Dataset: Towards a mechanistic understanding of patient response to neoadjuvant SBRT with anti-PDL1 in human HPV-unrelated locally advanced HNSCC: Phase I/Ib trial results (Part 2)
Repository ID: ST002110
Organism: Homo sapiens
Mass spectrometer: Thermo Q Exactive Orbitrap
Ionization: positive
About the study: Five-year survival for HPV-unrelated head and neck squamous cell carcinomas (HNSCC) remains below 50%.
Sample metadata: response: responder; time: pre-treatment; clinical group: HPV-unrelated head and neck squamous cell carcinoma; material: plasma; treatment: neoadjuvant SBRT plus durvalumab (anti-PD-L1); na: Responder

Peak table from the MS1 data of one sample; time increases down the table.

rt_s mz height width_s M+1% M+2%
204 82.065 5.3e3 8 - -
204 76.039 5.0e3 4 - -
204 75.055 4.6e3 5 - -
204 154.097 4.6e3 4 - -
204 107.060 4.5e3 3 - -
204 148.087 4.2e3 4 - -
204 135.079 3.6e3 3 - -
204 135.066 3.2e3 4 - -
204 139.074 3.1e3 4 - -
204 111.055 2.9e3 3 - -
204 94.052 2.8e3 11 - -
204 118.050 2.6e3 4 - -
204 200.093 2.5e3 8 - -
204 212.164 1.6e3 6 - -
205 310.310 5.3e4 3 19 -
205 136.087 1.0e4 4 - -
205 133.530 2.7e3 23 - -
205 197.103 2.4e3 7 - -
205 150.103 1.9e3 2 - -
205 774.600 1.2e3 6 - -
205 102.068 4.3e3 23 - -
205 98.047 3.5e3 3 - -
205 82.052 3.4e3 4 - -
206 161.082 6.3e3 3 - -
206 120.056 6.2e3 5 - -
206 108.056 5.5e3 3 - -
206 175.098 3.8e3 3 - -
206 205.017 3.8e3 7 - -
206 121.063 3.8e3 3 - -
206 96.068 3.6e3 3 - -
206 150.066 3.6e3 3 - -
206 160.074 3.5e3 3 - -
206 131.082 3.1e3 6 - -
206 375.214 2.6e3 4 - -
206 177.077 2.2e3 3 - -
206 177.113 2.1e3 3 - -
206 148.987 1.9e3 13 - -
206 99.092 1.6e3 3 - -
206 227.010 1.5e3 5 - -
206 96.064 1.5e3 5 - -
206 168.077 1.3e3 3 - -
206 121.966 1.8e4 27 - -
206 368.425 7.9e3 14 - -
206 123.964 7.6e3 14 - -
206 796.620 5.9e3 3 - -
206 160.996 5.9e3 18 - -
206 333.334 4.1e3 3 - -
206 744.588 2.5e3 16 - -
206 438.379 2.1e3 9 - -
207 112.519 2.2e3 8 - -
207 263.183 1.5e3 6 - -
208 144.138 1.3e3 6 - -
208 638.337 2.6e4 3 36 -
208 621.310 1.8e4 3 33 -
208 666.368 1.6e4 3 58 -
208 643.292 1.4e4 3 31 -
208 724.258 1.3e4 3 - -
208 726.257 4.2e3 3 - -
209 123.941 2.4e3 6 - -
209 140.082 5.0e4 2 - -
209 99.055 3.2e4 2 - -
209 107.060 2.6e3 4 - -
210 336.326 2.1e4 3 24 -
210 299.110 2.8e3 12 - -
210 252.174 2.7e3 16 - -
210 151.123 2.5e3 9 - -
210 227.154 2.5e3 10 - -
210 93.057 2.4e3 21 - -
210 296.295 2.3e3 8 - -
210 113.107 1.4e3 4 - -
210 233.110 5.7e3 17 - -
210 131.962 3.4e3 15 - -
210 770.602 2.3e3 11 - -
210 274.274 1.9e3 10 - -
210 298.347 1.7e3 6 - -
210 90.091 1.5e3 6 - -
210 270.315 1.5e3 4 - -
211 158.154 5.7e3 14 - -
211 794.604 4.6e3 10 - -
211 125.084 2.9e3 13 - -
211 214.180 2.5e3 9 - -
211 135.117 2.3e3 6 - -
211 364.357 2.3e3 9 - -
211 137.107 1.9e3 8 - -
211 172.169 1.9e3 5 - -
211 213.142 1.8e3 7 - -
211 94.053 1.7e3 4 - -
211 103.955 1.8e5 27 2 42
211 81.045 9.1e4 4 - -
211 140.082 9.0e4 3 - -
211 179.093 3.1e4 3 - -
211 369.351 2.7e4 6 24 -
211 163.098 2.6e4 3 - -
211 136.087 1.8e4 3 - -
211 98.071 1.5e4 2 - -
211 138.066 1.4e4 4 - -
211 71.060 1.3e4 2 - -
211 148.087 7.5e3 8 - -
211 108.056 5.8e3 4 - -
211 123.055 4.9e3 4 - -
